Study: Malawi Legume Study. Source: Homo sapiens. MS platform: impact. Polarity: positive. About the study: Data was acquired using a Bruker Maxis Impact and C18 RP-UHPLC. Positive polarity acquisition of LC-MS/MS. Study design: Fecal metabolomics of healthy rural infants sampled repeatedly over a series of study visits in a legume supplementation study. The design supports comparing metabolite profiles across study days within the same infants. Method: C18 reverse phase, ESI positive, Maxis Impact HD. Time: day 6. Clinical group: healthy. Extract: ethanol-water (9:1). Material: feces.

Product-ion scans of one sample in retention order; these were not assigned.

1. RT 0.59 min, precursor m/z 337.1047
strong (>30%): 337.105
medium (5-30%): 335.093
weak (<5%): 83.056 143.079 145.105 150.056 169.005 244.173 271.140 314.160

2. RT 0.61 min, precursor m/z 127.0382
strong (>30%): 127.041
medium (5-30%): 84.960 91.023 102.970
weak (<5%): 82.021 120.979

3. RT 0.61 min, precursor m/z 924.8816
strong (>30%): 204.088 922.008
medium (5-30%): 126.053 138.053 144.071 170.066 186.079 228.139 347.194 644.013

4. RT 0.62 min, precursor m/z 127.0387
strong (>30%): 127.039
medium (5-30%): 84.958 102.967
weak (<5%): 84.039 84.080 105.024

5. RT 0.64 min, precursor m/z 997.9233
strong (>30%): 204.086
medium (5-30%): 80.949 126.053 138.056 168.062 205.088 228.137 366.144 407.173 615.190

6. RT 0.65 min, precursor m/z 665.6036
strong (>30%): 126.057 204.085 622.031
medium (5-30%): 136.060 168.061 268.936 398.444 428.047 456.496 623.041

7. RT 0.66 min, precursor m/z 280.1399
strong (>30%): 116.070 136.076 150.059
medium (5-30%): 91.054 104.056 119.047 133.035 137.076 151.062 262.078

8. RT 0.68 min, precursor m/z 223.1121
strong (>30%): 176.106
medium (5-30%): 118.064 120.081 158.096 177.109
weak (<5%): 119.072 202.098

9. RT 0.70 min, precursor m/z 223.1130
strong (>30%): 176.107
medium (5-30%): 117.063 119.072 120.080 158.096 223.116
weak (<5%): 115.054 118.066

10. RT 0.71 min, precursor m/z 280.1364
strong (>30%): 116.070 136.075 150.057
medium (5-30%): 104.054 130.048 133.032 137.078 216.066 262.072 280.137

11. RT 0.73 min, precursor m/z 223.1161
strong (>30%): 176.107
medium (5-30%): 119.072 158.095 177.110 223.117
weak (<5%): 120.078 159.097

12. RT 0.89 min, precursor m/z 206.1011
strong (>30%): 146.060 188.071
medium (5-30%): 118.067 132.081 159.088 170.061 189.075
weak (<5%): 147.065

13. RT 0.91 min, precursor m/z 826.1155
strong (>30%): 622.028
medium (5-30%): 188.070 203.052 205.099 415.983 455.995 623.023 624.035 644.010
weak (<5%): 642.084

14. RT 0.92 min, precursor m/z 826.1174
strong (>30%): 205.098 622.029
medium (5-30%): 188.072 623.033
weak (<5%): 353.963

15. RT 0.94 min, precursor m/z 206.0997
strong (>30%): 188.070
medium (5-30%): 118.064 144.080 146.060 159.091 189.075
weak (<5%): 132.082

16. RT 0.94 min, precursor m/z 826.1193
strong (>30%): 622.029
medium (5-30%): 188.069 205.096 206.099 540.004 623.035 644.016

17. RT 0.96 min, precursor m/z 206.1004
strong (>30%): 146.060 188.071
medium (5-30%): 118.064 144.081 159.091 189.073

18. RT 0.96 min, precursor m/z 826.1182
strong (>30%): 622.028
medium (5-30%): 188.070 205.097 540.003 623.026

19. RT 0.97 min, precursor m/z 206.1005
strong (>30%): 146.060 188.070
medium (5-30%): 118.065 144.080 159.092 189.074
weak (<5%): 132.080

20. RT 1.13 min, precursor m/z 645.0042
strong (>30%): 101.127 645.010
medium (5-30%): 139.077 166.087 232.107 365.179 444.206 469.566 506.188 642.321

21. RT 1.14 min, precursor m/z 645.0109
strong (>30%): 645.013
medium (5-30%): 169.020 225.970 232.993 345.027 401.097 454.220 459.109 520.129 530.942

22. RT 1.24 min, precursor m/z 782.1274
strong (>30%): 144.081 161.107 622.030
medium (5-30%): 157.087 162.112 327.084 609.070 622.884 644.014 688.159

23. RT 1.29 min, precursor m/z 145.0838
strong (>30%): 85.027 102.066 116.998 118.069 122.017 123.051 126.055 131.024 135.010 145.087

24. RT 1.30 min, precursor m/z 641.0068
strong (>30%): 412.003 414.221 501.052 602.002 641.005
medium (5-30%): 228.081 443.882 456.277 461.155 581.746

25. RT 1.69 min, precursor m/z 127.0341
strong (>30%): 84.959
medium (5-30%): 81.033 81.071 81.110 83.043 86.954 102.967 108.042 123.013

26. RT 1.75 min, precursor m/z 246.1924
strong (>30%): 86.096
medium (5-30%): 85.088 87.102 130.109 158.999 211.133 229.063 233.053 242.780 243.150

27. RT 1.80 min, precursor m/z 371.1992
strong (>30%): 87.055 133.091 145.108 229.150 229.921 231.119 319.199 345.826 348.675 359.852

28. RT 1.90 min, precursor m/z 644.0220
strong (>30%): 263.144 305.237 369.144 408.932 492.134 496.980 517.094 602.016 602.051 622.007

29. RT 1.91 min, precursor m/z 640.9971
strong (>30%): 187.083 281.955 348.818 357.923 380.135 396.670 401.851 429.860 434.870 562.012

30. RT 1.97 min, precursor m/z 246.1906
strong (>30%): 86.097
medium (5-30%): 115.980 160.113 192.008 197.940 201.009 201.070 212.105 226.091 242.088

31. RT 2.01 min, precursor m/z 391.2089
strong (>30%): 187.109
medium (5-30%): 136.072 169.091 199.110 223.083 248.987 269.166 346.691 367.199 369.026

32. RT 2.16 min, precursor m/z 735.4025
strong (>30%): 371.187 735.406
medium (5-30%): 169.135 204.085 274.144 329.193 365.237 366.229 372.195 622.036

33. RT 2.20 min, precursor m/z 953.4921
strong (>30%): 553.300 953.485
medium (5-30%): 181.095 187.105 204.085 355.200 367.194 371.195 383.191 600.304

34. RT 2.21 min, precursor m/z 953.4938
strong (>30%): 187.109 254.151 371.192 553.297 953.490
medium (5-30%): 199.105 355.200 372.185 599.300 767.400

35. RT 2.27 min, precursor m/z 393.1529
strong (>30%): 216.084 217.097 300.102 393.156
medium (5-30%): 128.067 203.065 240.088 308.165 308.993 361.126

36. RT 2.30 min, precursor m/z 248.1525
strong (>30%): 225.090 229.203 248.152
medium (5-30%): 119.051 131.050 155.117 212.176 214.169 226.091 227.149

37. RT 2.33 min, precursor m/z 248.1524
strong (>30%): 225.092 229.201 248.153
medium (5-30%): 112.109 129.140 155.119 178.079 210.071 226.096 240.143

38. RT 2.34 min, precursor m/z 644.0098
strong (>30%): 644.009
medium (5-30%): 126.048 204.088 288.987 490.717 497.149 558.167 602.036 603.017 641.507

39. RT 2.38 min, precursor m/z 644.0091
strong (>30%): 644.009
medium (5-30%): 108.057 242.078 431.197 481.915 511.685 536.787 578.990 602.036 642.306

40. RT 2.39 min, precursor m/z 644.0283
strong (>30%): 217.115 602.017 641.002
medium (5-30%): 129.080 143.007 155.120 212.084 337.109 384.153 452.686

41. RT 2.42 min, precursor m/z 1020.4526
strong (>30%): 213.125 1020.454
medium (5-30%): 256.099 270.144 273.133 366.140 371.190 671.325 672.332 874.402

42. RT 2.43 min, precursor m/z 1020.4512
strong (>30%): 213.125 1020.453
medium (5-30%): 126.052 270.148 301.129 371.199 605.249 671.311 874.394 875.384

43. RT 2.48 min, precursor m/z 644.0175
strong (>30%): 644.012
medium (5-30%): 127.037 204.092 213.125 367.057 416.214 473.137 622.031 641.011
weak (<5%): 323.072

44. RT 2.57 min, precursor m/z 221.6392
strong (>30%): 107.048 206.117
medium (5-30%): 105.070 108.052 121.068 121.090 171.045 205.932 207.124 216.033

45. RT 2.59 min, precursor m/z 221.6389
strong (>30%): 107.050 206.119
medium (5-30%): 121.066 131.007 174.090 180.142 206.087 207.120 208.117 216.966

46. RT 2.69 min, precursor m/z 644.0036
strong (>30%): 644.013
medium (5-30%): 126.055 138.055 216.043 517.020 521.113 563.277 602.027 640.991 641.320

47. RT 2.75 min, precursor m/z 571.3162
strong (>30%): 569.315 571.315
medium (5-30%): 169.131 195.109 396.228 450.904 486.166 523.212 564.765 569.258

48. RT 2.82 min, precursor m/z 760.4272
strong (>30%): 140.068 197.130 544.310 760.421
medium (5-30%): 169.135 199.108 296.203 526.294 545.316 739.944

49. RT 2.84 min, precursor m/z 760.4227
strong (>30%): 544.313 760.419
medium (5-30%): 169.132 197.130 217.114 221.126 296.198 417.249 512.304 545.322

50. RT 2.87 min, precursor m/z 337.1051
strong (>30%): 337.104
medium (5-30%): 120.081 233.162 261.163
weak (<5%): 177.996 224.124 244.122 262.162 301.831 327.959

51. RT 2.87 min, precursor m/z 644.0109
strong (>30%): 644.013
medium (5-30%): 75.045 183.005 186.055 237.099 314.159 352.769 401.842 602.043 641.010

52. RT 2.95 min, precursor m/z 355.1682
strong (>30%): 355.166
medium (5-30%): 208.149 220.123 238.145 240.105 243.123 267.045 310.063 310.167 311.173

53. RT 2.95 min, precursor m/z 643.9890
strong (>30%): 191.024 367.000 369.166 395.664 462.163 489.181 517.512 626.739 641.007 641.168

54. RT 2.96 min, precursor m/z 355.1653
strong (>30%): 355.162
medium (5-30%): 89.933 202.947 219.110 231.057 238.145 239.148 242.127 311.166 319.151

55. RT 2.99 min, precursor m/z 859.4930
strong (>30%): 643.383 859.490
medium (5-30%): 197.132 217.116 219.146 296.197 298.182 348.192 542.340 544.309

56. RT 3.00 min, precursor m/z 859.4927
strong (>30%): 296.198 859.493
medium (5-30%): 169.135 197.128 217.119 219.146 247.143 512.304 625.366 643.382

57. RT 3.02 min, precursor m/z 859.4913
strong (>30%): 217.117 296.199 859.493
medium (5-30%): 139.054 169.132 197.128 247.148 298.174 643.385 701.759

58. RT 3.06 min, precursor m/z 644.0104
strong (>30%): 644.010
medium (5-30%): 99.046 165.091 305.108 375.062 529.167 572.553 586.625 603.312 641.013

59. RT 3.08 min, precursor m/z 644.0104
strong (>30%): 644.011
medium (5-30%): 229.159 389.130 452.036 496.308 546.748 573.295 577.115 641.015 642.323

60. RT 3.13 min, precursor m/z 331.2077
strong (>30%): 331.210
medium (5-30%): 116.067 149.060 238.761 253.064 290.999 314.284 320.099 327.145 329.191
